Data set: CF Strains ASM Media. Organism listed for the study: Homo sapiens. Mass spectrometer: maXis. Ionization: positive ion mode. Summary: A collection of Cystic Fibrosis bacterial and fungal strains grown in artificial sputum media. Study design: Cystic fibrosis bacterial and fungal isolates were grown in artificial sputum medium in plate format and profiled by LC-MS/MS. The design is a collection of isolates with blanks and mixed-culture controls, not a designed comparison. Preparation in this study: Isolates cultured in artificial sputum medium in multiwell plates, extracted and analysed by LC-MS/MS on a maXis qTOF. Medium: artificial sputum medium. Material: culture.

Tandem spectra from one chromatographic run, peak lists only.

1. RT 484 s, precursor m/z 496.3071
(140.0684 127)
(142.9502 115)
(162.0586 105)
(182.1188 109)
(186.0945 146)
(191.0625 105)
(198.8111 105)
(260.1655 999)
(265.2616 111)
(319.2467 113)

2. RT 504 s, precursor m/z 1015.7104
(353.2664 166)
(445.0911 120)
(684.5055 107)
(685.0048 107)
(685.4325 999)
(685.5096 143)
(686.4363 479)
(688.4313 111)
(839.6562 129)
(871.4360 107)

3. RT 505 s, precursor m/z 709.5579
(185.0773 106)
(342.2424 100)
(351.2462 173)
(353.2683 799)
(354.2678 336)
(378.2770 105)
(379.2833 999)
(380.2848 434)
(381.2736 131)
(622.0312 91)

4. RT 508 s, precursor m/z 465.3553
(85.1017 118)
(102.0945 196)
(212.0573 138)
(227.0784 196)
(270.0222 151)
(311.2953 601)
(328.3152 264)
(353.2306 253)
(368.3514 920)
(465.3540 999)

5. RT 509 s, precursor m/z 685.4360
(64.9969 110)
(239.0117 110)
(326.2762 121)
(333.2354 150)
(353.2714 415)
(355.2793 103)
(511.0783 106)
(621.3669 100)
(683.4505 100)
(685.4364 999)

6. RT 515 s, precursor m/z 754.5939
(184.1171 105)
(261.0561 101)
(264.2713 102)
(333.2953 94)
(366.1253 90)
(379.2841 222)
(398.3031 999)
(399.3102 370)
(400.3146 97)
(401.3170 128)

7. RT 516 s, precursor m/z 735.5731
(99.1196 165)
(184.0730 999)
(189.1601 141)
(280.1499 141)
(361.1180 127)
(379.2803 850)
(381.2920 143)
(395.1605 161)
(443.1808 135)
(592.5286 165)

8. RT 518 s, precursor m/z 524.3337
(225.1765 103)
(285.9691 93)
(286.1800 177)
(287.7636 92)
(288.1971 999)
(289.1988 424)
(321.1599 85)
(381.3347 95)
(382.2631 103)
(521.2303 87)

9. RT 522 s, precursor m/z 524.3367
(130.0701 82)
(155.0083 139)
(231.0733 79)
(257.2293 83)
(288.1951 999)
(289.1993 179)
(422.3043 94)
(425.4064 176)
(522.5923 89)
(524.3305 146)

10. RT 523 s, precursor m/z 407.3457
(123.0796 135)
(138.9916 139)
(184.0735 852)
(187.0255 119)
(264.2677 999)
(281.1557 123)
(405.1753 125)
(405.2993 186)
(405.3493 209)
(407.3419 866)

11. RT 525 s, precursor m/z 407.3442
(107.9611 117)
(182.0755 93)
(183.0588 101)
(184.0750 599)
(217.8251 98)
(264.2678 576)
(292.3001 93)
(347.2361 101)
(362.3962 98)
(407.3426 999)

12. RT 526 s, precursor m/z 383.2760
(71.9628 410)
(99.9944 404)
(105.0643 486)
(121.0984 404)
(155.0800 397)
(159.0690 445)
(172.0778 999)
(214.1284 951)
(324.3232 691)
(383.2743 705)

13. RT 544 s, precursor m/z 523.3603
(95.0886 179)
(97.1043 181)
(143.0946 149)
(151.0639 153)
(153.1674 168)
(211.0939 420)
(293.2525 168)
(314.2827 200)
(423.2770 166)
(523.3604 999)

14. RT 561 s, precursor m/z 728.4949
(117.0910 270)
(175.1317 179)
(184.0741 222)
(203.1309 165)
(229.1584 172)
(591.5617 172)
(669.4812 196)
(685.4365 999)
(685.5175 182)
(686.4379 203)

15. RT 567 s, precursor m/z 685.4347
(122.1024 122)
(133.0844 117)
(157.1190 103)
(164.0051 103)
(177.1103 112)
(184.0984 119)
(190.9003 119)
(261.1725 103)
(375.2226 107)
(685.4343 999)

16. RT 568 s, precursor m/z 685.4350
(133.0925 148)
(177.1103 124)
(184.0688 233)
(184.1740 108)
(203.1820 114)
(210.1113 114)
(221.2299 107)
(342.2389 114)
(681.3998 132)
(685.4368 999)

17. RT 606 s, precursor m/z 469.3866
(80.0588 80)
(85.0632 65)
(89.0713 96)
(182.1000 80)
(229.0051 66)
(233.0719 84)
(281.1026 72)
(368.3560 63)
(420.3622 78)
(469.3849 999)

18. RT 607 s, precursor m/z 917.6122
(259.1722 866)
(260.1683 661)
(415.1745 611)
(416.1761 315)
(471.2429 706)
(472.2421 403)
(527.3005 999)
(581.2395 616)
(637.3043 408)
(693.3793 413)

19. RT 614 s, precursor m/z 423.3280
(80.0534 192)
(169.0869 156)
(171.0597 181)
(193.1065 147)
(212.2025 165)
(227.9562 127)
(265.1933 140)
(394.2997 129)
(407.3106 142)
(423.3263 999)

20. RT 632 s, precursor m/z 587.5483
(120.9805 59)
(332.9623 63)
(387.3799 71)
(415.2105 58)
(473.4001 69)
(474.2958 57)
(545.3575 64)
(558.0275 89)
(570.4331 59)
(587.5510 999)

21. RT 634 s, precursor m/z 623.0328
(264.2708 194)
(289.9431 186)
(351.9649 172)
(393.9669 243)
(413.9714 197)
(475.9953 381)
(477.9870 352)
(540.0081 793)
(558.0198 232)
(623.0352 999)

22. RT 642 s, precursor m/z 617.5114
(207.1367 512)
(219.1679 479)
(223.1320 512)
(227.2006 479)
(264.2675 999)
(393.9706 560)
(477.9891 674)
(540.0005 926)
(541.3071 495)
(617.5125 569)

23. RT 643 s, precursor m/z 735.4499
(120.9671 464)
(184.0743 999)
(206.1366 443)
(617.5002 647)
(633.8619 408)
(653.4897 471)
(675.6471 422)
(733.4892 739)
(733.5341 415)
(735.4536 837)

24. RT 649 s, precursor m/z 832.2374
(167.0544 160)
(184.0722 192)
(221.0831 259)
(239.0955 261)
(240.0936 229)
(299.0608 281)
(355.0679 999)
(356.0744 279)
(357.0686 227)
(430.0894 204)

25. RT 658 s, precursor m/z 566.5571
(252.2695 150)
(264.2692 999)
(265.2694 326)
(282.2779 737)
(283.2756 292)
(299.3069 267)
(309.3311 201)
(310.3099 579)
(311.3115 168)
(429.3406 157)

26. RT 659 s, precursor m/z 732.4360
(157.0867 118)
(177.1103 172)
(181.0847 137)
(184.0728 194)
(189.0782 114)
(526.2743 168)
(651.2099 122)
(676.3782 126)
(714.4716 147)
(732.4344 999)

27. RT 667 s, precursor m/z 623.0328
(331.9586 271)
(393.9730 229)
(413.9652 277)
(415.9730 277)
(455.9903 183)
(477.9834 514)
(540.0049 722)
(558.0167 255)
(619.3893 164)
(623.0289 999)

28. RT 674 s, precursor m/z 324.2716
(99.0167 235)
(112.0210 107)
(114.0339 107)
(118.9078 111)
(126.0347 113)
(185.0923 111)
(195.1061 105)
(269.0660 113)
(274.1273 109)
(324.2710 999)

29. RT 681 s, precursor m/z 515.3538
(92.8823 140)
(124.0832 147)
(216.1040 152)
(219.2097 138)
(256.2654 207)
(257.2632 131)
(283.2623 285)
(411.2752 136)
(469.3139 196)
(515.3534 999)

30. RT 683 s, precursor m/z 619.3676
(146.0029 267)
(264.2679 413)
(331.9533 400)
(353.0530 257)
(393.9806 299)
(477.9870 303)
(540.0044 446)
(558.0229 426)
(559.0235 254)
(619.3674 999)

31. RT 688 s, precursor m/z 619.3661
(124.0740 236)
(245.9391 210)
(264.2661 300)
(393.9705 282)
(455.9808 379)
(457.9843 387)
(477.9897 521)
(540.0130 999)
(558.0164 428)
(619.3686 903)

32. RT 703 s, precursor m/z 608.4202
(105.0705 91)
(116.0853 83)
(137.1372 90)
(166.0969 100)
(264.2662 100)
(304.9963 85)
(327.3385 124)
(365.2516 92)
(606.3965 126)
(608.4194 999)

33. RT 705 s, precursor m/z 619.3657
(204.9793 350)
(265.2708 309)
(291.9364 320)
(415.9652 274)
(475.9891 393)
(477.9954 323)
(540.0052 839)
(558.0098 434)
(573.3664 285)
(619.3698 999)

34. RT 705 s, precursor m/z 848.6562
(175.1342 105)
(216.9164 103)
(218.9236 98)
(260.1651 999)
(261.1684 243)
(262.1761 131)
(262.2330 101)
(388.8712 112)
(830.4942 108)
(848.6597 414)

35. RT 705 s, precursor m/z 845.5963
(117.0896 64)
(177.1049 67)
(226.9511 105)
(258.1416 107)
(260.1649 999)
(261.1677 259)
(262.1686 84)
(331.1035 68)
(353.1094 67)
(364.9852 72)

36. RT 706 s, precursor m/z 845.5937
(87.0446 87)
(190.1811 73)
(226.9487 71)
(237.1038 67)
(258.1472 101)
(260.1644 999)
(261.1684 273)
(262.1706 99)
(689.4861 74)
(808.0255 67)

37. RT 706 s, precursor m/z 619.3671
(393.9690 327)
(415.9856 258)
(455.9834 194)
(475.9936 295)
(477.9862 480)
(540.0040 507)
(558.0175 320)
(559.0162 187)
(615.5773 177)
(619.3620 999)

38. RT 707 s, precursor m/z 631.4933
(313.2744 242)
(321.2365 323)
(375.2416 248)
(474.3114 999)
(475.3145 364)
(530.3751 576)
(531.3793 203)
(586.4401 370)
(587.4411 278)
(631.4897 794)

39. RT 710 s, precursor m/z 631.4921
(313.2738 160)
(319.2258 367)
(320.2260 125)
(321.2454 99)
(350.2505 75)
(474.3138 101)
(475.3156 82)
(530.3721 83)
(576.4865 89)
(631.4926 999)

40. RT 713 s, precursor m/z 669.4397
(87.0457 94)
(111.1172 94)
(203.1356 163)
(245.0860 88)
(252.2634 95)
(452.9012 91)
(493.3941 94)
(530.3634 124)
(667.4296 102)
(669.4398 999)

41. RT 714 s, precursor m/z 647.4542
(264.2702 241)
(535.3364 198)
(536.3513 437)
(576.4924 294)
(591.4035 186)
(592.3922 349)
(608.4219 999)
(609.4251 411)
(644.6177 186)
(645.5023 311)

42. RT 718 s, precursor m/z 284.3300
(132.0430 225)
(146.0583 189)
(147.0689 197)
(174.0560 182)
(175.0626 513)
(176.0694 165)
(186.0549 999)
(188.0698 479)
(200.0690 147)
(201.0740 252)

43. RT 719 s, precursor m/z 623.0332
(123.9964 177)
(413.9753 179)
(455.9919 224)
(477.9897 426)
(540.0049 822)
(558.0131 340)
(619.3546 221)
(620.3774 212)
(621.3541 228)
(623.0294 999)

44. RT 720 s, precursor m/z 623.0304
(290.9252 345)
(393.9721 290)
(475.9956 261)
(477.9879 372)
(540.0093 689)
(541.0037 228)
(558.0176 318)
(620.3734 312)
(621.3727 271)
(623.0328 999)

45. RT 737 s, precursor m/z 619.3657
(252.9236 303)
(281.3384 321)
(354.9301 339)
(393.9752 344)
(413.9799 353)
(415.9748 339)
(477.9868 547)
(540.0023 999)
(573.3642 448)
(619.3628 959)

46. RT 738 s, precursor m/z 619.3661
(224.9863 238)
(226.9644 227)
(428.5042 249)
(477.9904 278)
(492.9839 238)
(540.0085 999)
(550.5883 274)
(558.0073 426)
(575.4581 234)
(619.3630 913)

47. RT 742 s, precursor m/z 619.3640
(331.0022 259)
(393.9693 408)
(413.9874 263)
(415.9823 320)
(475.9914 385)
(477.9950 320)
(478.3818 255)
(540.0132 400)
(558.0101 362)
(619.3683 999)

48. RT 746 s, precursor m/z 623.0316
(393.9729 511)
(413.9824 328)
(455.9878 372)
(475.9878 495)
(477.9926 392)
(478.9874 364)
(540.0140 775)
(541.0353 328)
(619.3877 396)
(623.0362 999)

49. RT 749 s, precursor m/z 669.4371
(117.9603 132)
(160.1107 107)
(201.0651 111)
(310.8772 123)
(371.2632 122)
(374.3029 118)
(602.5405 129)
(603.5395 109)
(625.3574 102)
(669.4385 999)

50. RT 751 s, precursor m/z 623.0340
(475.9907 464)
(477.9821 506)
(540.0076 596)
(541.0132 432)
(558.0170 489)
(560.5006 464)
(567.3266 399)
(620.3723 757)
(620.4045 411)
(623.0311 999)

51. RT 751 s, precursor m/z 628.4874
(123.0776 88)
(158.9634 93)
(185.1547 114)
(197.0409 91)
(250.8801 99)
(480.3803 88)
(546.6766 100)
(560.5021 999)
(561.5057 682)
(562.5032 184)

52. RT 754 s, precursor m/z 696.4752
(125.1148 60)
(203.1275 64)
(216.9284 59)
(237.1349 59)
(259.0946 57)
(387.1254 55)
(560.5018 999)
(561.5046 350)
(562.5146 115)
(694.6406 102)

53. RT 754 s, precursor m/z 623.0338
(331.9562 473)
(393.9779 584)
(455.9932 810)
(477.9903 999)
(540.0087 873)
(558.0158 955)
(560.5018 468)
(620.3822 555)
(621.3734 608)
(623.0329 921)

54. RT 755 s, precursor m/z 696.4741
(87.0477 96)
(200.1191 75)
(307.1138 70)
(417.2538 67)
(430.8271 63)
(469.4114 63)
(527.2885 65)
(560.5055 999)
(561.5029 391)
(694.6310 104)

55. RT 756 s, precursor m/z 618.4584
(331.9501 260)
(415.9753 150)
(423.2763 140)
(475.9930 148)
(540.0087 183)
(558.0203 342)
(560.5024 999)
(561.5084 185)
(573.3546 175)
(615.5822 163)

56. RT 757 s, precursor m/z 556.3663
(116.0550 786)
(117.0917 972)
(177.1153 853)
(187.0389 839)
(197.1157 906)
(198.0797 813)
(319.2388 813)
(329.2249 999)
(437.2414 853)
(554.3635 932)

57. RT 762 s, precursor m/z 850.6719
(87.0436 130)
(107.9672 117)
(157.1190 133)
(209.0751 115)
(242.9337 122)
(344.7697 150)
(666.4703 119)
(815.4966 119)
(847.4218 124)
(850.6717 999)

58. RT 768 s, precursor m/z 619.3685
(187.9459 295)
(207.9877 336)
(457.9284 322)
(477.9952 414)
(537.3976 368)
(540.0045 718)
(558.0301 331)
(574.0951 359)
(617.2673 433)
(619.3666 999)

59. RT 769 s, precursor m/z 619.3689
(177.9688 290)
(232.9631 319)
(269.9412 303)
(307.2401 286)
(477.9918 390)
(540.0046 626)
(558.0109 775)
(560.4995 311)
(577.3242 307)
(619.3643 999)

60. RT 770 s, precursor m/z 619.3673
(394.9722 256)
(415.9729 250)
(477.9926 329)
(537.3909 294)
(540.0056 667)
(558.0195 285)
(560.5031 266)
(573.3589 316)
(616.5825 443)
(619.3669 999)

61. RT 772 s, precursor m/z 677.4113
(439.1984 223)
(495.2635 733)
(496.2702 392)
(551.3275 999)
(552.3315 225)
(560.5254 205)
(607.3904 470)
(608.3945 219)
(663.4517 679)
(677.4013 259)

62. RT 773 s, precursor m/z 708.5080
(493.5573 151)
(495.2726 248)
(537.4084 160)
(551.3286 484)
(552.3307 183)
(607.3161 151)
(607.3872 999)
(608.3900 276)
(663.4490 646)
(664.4565 303)

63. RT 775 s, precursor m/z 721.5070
(495.2649 143)
(551.3275 278)
(552.3354 206)
(607.3904 324)
(663.4525 375)
(664.4525 254)
(665.4526 107)
(685.3723 106)
(685.4332 999)
(686.4363 124)

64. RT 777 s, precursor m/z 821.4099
(156.1378 131)
(158.1199 74)
(158.9634 74)
(162.1522 80)
(184.0736 84)
(215.1462 97)
(685.4360 999)
(686.4417 413)
(687.4350 306)
(761.4760 75)

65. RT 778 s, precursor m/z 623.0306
(311.2878 399)
(349.9633 417)
(393.9681 388)
(455.9878 560)
(478.0007 640)
(478.9566 371)
(540.0090 919)
(619.3663 383)
(620.3740 799)
(623.0364 999)

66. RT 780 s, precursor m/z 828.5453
(48.0053 142)
(124.0870 257)
(161.1082 149)
(164.0126 147)
(164.1196 202)
(165.1132 783)
(166.0963 999)
(167.1152 154)
(252.2658 154)
(685.4307 241)

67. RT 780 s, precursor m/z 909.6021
(107.9651 142)
(133.9917 129)
(243.9394 246)
(245.1353 131)
(246.1460 142)
(247.1343 145)
(247.1687 999)
(247.2088 140)
(248.1667 278)
(685.4281 282)

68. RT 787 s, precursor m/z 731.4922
(184.0714 67)
(607.4183 61)
(617.5574 65)
(661.5867 66)
(685.4442 88)
(686.4371 790)
(686.5483 66)
(687.4416 999)
(688.4437 263)
(689.4503 115)

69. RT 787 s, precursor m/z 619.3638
(123.0135 257)
(457.9841 276)
(477.9887 355)
(540.0029 999)
(558.0161 565)
(573.3619 261)
(616.5876 936)
(617.5073 340)
(617.6003 292)
(619.3628 967)

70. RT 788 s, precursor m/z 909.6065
(124.0870 354)
(242.2850 199)
(243.2879 79)
(244.1672 73)
(246.1476 61)
(247.1665 999)
(248.1679 95)
(294.8648 51)
(686.5827 51)
(739.4246 51)

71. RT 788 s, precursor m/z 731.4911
(184.0748 61)
(260.1643 63)
(486.4024 58)
(538.6605 61)
(607.3864 57)
(663.4666 64)
(686.4360 999)
(687.4429 796)
(688.4439 479)
(689.4476 65)

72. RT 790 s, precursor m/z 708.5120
(184.0735 297)
(495.2694 314)
(496.2710 123)
(551.3278 651)
(552.3294 282)
(607.3901 999)
(608.3953 243)
(663.4537 717)
(664.4567 200)
(665.4544 120)

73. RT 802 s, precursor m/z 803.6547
(86.0992 116)
(104.1069 103)
(184.0734 999)
(185.0774 112)
(267.2790 136)
(313.2828 103)
(521.2671 182)
(536.3746 103)
(537.2784 114)
(661.6128 179)
